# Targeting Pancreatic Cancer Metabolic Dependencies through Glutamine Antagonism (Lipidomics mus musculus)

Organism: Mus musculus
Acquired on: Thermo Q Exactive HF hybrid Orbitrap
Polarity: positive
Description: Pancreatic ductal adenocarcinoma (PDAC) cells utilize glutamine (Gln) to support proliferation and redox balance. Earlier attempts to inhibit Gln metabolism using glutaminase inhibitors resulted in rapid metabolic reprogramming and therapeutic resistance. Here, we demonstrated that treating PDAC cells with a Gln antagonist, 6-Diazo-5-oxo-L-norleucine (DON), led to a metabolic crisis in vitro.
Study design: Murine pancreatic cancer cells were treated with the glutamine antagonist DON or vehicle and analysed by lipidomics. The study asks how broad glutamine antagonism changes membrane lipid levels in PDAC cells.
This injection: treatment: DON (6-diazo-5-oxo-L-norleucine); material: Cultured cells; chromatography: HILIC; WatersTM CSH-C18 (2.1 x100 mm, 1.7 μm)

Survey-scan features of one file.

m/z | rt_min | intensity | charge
661.5161 | 15.98 | 9.7e4 | -
730.5198 | 15.98 | 9.0e4 | -
623.5605 | 15.98 | 8.9e4 | -
707.6294 | 15.98 | 8.7e4 | 1
727.4822 | 15.98 | 5.7e4 | -
714.5251 | 15.98 | 2.9e4 | -
390.1836 | 15.98 | 1.5e4 | -
860.6944 | 16.00 | 6.3e4 | -
572.5610 | 16.00 | 5.9e4 | -
636.6289 | 16.00 | 5.5e4 | 1
700.6447 | 16.00 | 1.9e4 | -
778.5894 | 16.00 | 1.5e4 | -
797.5783 | 16.00 | 1.4e4 | -
493.4074 | 16.00 | 1.3e4 | -
744.5923 | 16.03 | 1.6e5 | 1
727.5655 | 16.03 | 5.9e4 | 1
1247.3385 | 16.03 | 5.6e4 | -
1204.3134 | 16.03 | 4.8e4 | 1
1245.3392 | 16.03 | 3.9e4 | 1
568.5661 | 16.05 | 4.2e4 | 1
843.7310 | 16.05 | 2.9e4 | -
692.6187 | 16.05 | 2.9e4 | -
735.7334 | 16.07 | 1.3e5 | -
749.7492 | 16.07 | 1.1e5 | 1
1318.2318 | 16.07 | 9.9e4 | 1
755.5883 | 16.07 | 6.7e4 | -
686.5843 | 16.07 | 6.4e4 | 1
365.3046 | 16.07 | 5.3e4 | -
690.6868 | 16.07 | 4.9e4 | -
633.6386 | 16.07 | 4.8e4 | -
647.4589 | 16.07 | 2.6e4 | -
395.3112 | 16.07 | 1.7e4 | -
839.6966 | 16.10 | 1.3e5 | 1
691.5842 | 16.10 | 1.2e5 | -
1293.2189 | 16.10 | 3.6e4 | -
729.5725 | 16.10 | 3.3e4 | -
976.3371 | 16.10 | 2.1e4 | -
674.6442 | 16.12 | 6.9e4 | -
696.6263 | 16.12 | 5.1e4 | -
385.3307 | 16.12 | 3.6e4 | -
